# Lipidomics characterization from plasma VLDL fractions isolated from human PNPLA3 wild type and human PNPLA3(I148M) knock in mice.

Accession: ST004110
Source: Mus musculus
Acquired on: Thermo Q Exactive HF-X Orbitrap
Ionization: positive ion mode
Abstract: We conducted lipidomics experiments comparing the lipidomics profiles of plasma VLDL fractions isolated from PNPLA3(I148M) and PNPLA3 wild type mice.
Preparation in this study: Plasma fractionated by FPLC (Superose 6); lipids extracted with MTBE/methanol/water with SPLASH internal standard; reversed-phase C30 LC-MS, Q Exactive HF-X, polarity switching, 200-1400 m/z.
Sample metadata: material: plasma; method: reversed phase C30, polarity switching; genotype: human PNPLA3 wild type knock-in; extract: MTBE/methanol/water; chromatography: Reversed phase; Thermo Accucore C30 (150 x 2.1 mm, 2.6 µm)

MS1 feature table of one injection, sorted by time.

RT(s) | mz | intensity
4 | 284.2064 | 8.0e5
6 | 251.1854 | 4.7e5
7 | 239.1113 | 4.6e5
7 | 254.1960 | 2.3e5
8 | 268.1753 | 4.0e5
10 | 252.2167 | 2.3e5
10 | 270.1909 | 6.5e5
11 | 283.1750 | 5.2e5
13 | 240.1522 | 4.2e5
33 | 353.9358 | 2.5e5
43 | 214.2528 | 4.7e5
48 | 225.0956 | 3.8e5
56 | 339.3731 | 2.6e5
57 | 261.0655 | 7.4e5
57 | 224.0116 | 4.4e5
57 | 201.0081 | 3.9e5
60 | 288.2530 | 9.8e5
60 | 202.1800 | 8.4e5
60 | 322.2523 | 6.1e5
60 | 272.9694 | 3.7e5
60 | 324.0765 | 2.9e5
61 | 305.1567 | 8.9e5
61 | 313.9959 | 6.8e5
61 | 355.2811 | 5.3e5
61 | 226.9513 | 5.3e5
61 | 443.3341 | 5.2e5
61 | 371.2764 | 4.8e5
61 | 399.3079 | 4.3e5
61 | 208.1542 | 4.2e5
61 | 478.3215 | 4.1e5
61 | 289.1255 | 3.5e5
61 | 487.3605 | 3.2e5
61 | 201.0733 | 3.1e5
61 | 457.3497 | 2.8e5
61 | 415.3028 | 2.7e5
61 | 429.3185 | 2.7e5
61 | 425.2868 | 2.5e5
61 | 385.2924 | 2.2e5
62 | 341.2659 | 3.7e5
63 | 292.1881 | 3.6e5
63 | 457.2769 | 2.8e5
63 | 259.0940 | 2.8e5
64 | 245.0995 | 5.8e5
64 | 339.3731 | 4.8e5
64 | 259.1150 | 3.7e5
64 | 215.0888 | 3.2e5
64 | 273.1306 | 2.6e5
64 | 231.1201 | 1.0e6
64 | 275.1461 | 7.4e5
64 | 213.1095 | 6.7e5
64 | 201.1095 | 5.1e5
64 | 209.1007 | 4.9e5
64 | 245.1354 | 4.1e5
64 | 296.1702 | 3.3e5
64 | 323.0947 | 2.4e5
64 | 289.1618 | 2.3e5
65 | 257.0994 | 4.7e5
65 | 229.1047 | 3.3e5
65 | 287.1463 | 3.0e5
65 | 313.3573 | 2.5e5
66 | 243.1202 | 1.0e6
66 | 259.1514 | 3.5e5
66 | 210.1698 | 3.3e5
66 | 251.1253 | 2.7e5
66 | 271.1149 | 2.7e5
66 | 283.1515 | 2.7e5
66 | 241.1043 | 2.6e5
67 | 252.1804 | 9.2e5
67 | 413.2658 | 4.3e5
67 | 704.6345 | 4.1e5
67 | 238.1648 | 2.9e5
67 | 301.1619 | 2.7e5
67 | 268.2116 | 2.7e5
67 | 265.1408 | 2.6e5
67 | 255.1201 | 2.6e5
67 | 295.1517 | 2.2e5
68 | 315.1775 | 1.0e6
68 | 235.1540 | 9.9e5
68 | 252.2167 | 8.5e5
68 | 331.2084 | 5.3e5
68 | 354.2847 | 3.2e5
68 | 309.2269 | 2.9e5
68 | 254.1363 | 2.6e5
68 | 308.2065 | 2.4e5
68 | 329.1568 | 2.3e5
68 | 225.1484 | 2.3e5
69 | 280.2117 | 7.4e5
69 | 203.0914 | 4.9e5
69 | 285.1305 | 4.8e5
69 | 230.1750 | 4.1e5
69 | 287.1825 | 2.8e5
69 | 280.1754 | 2.4e5
69 | 266.1961 | 2.4e5
69 | 325.1619 | 2.4e5
69 | 313.1618 | 2.3e5
70 | 313.2345 | 1.1e6
70 | 269.1357 | 1.0e6
70 | 323.1897 | 6.8e5
70 | 340.1362 | 3.8e5
70 | 329.1930 | 2.9e5
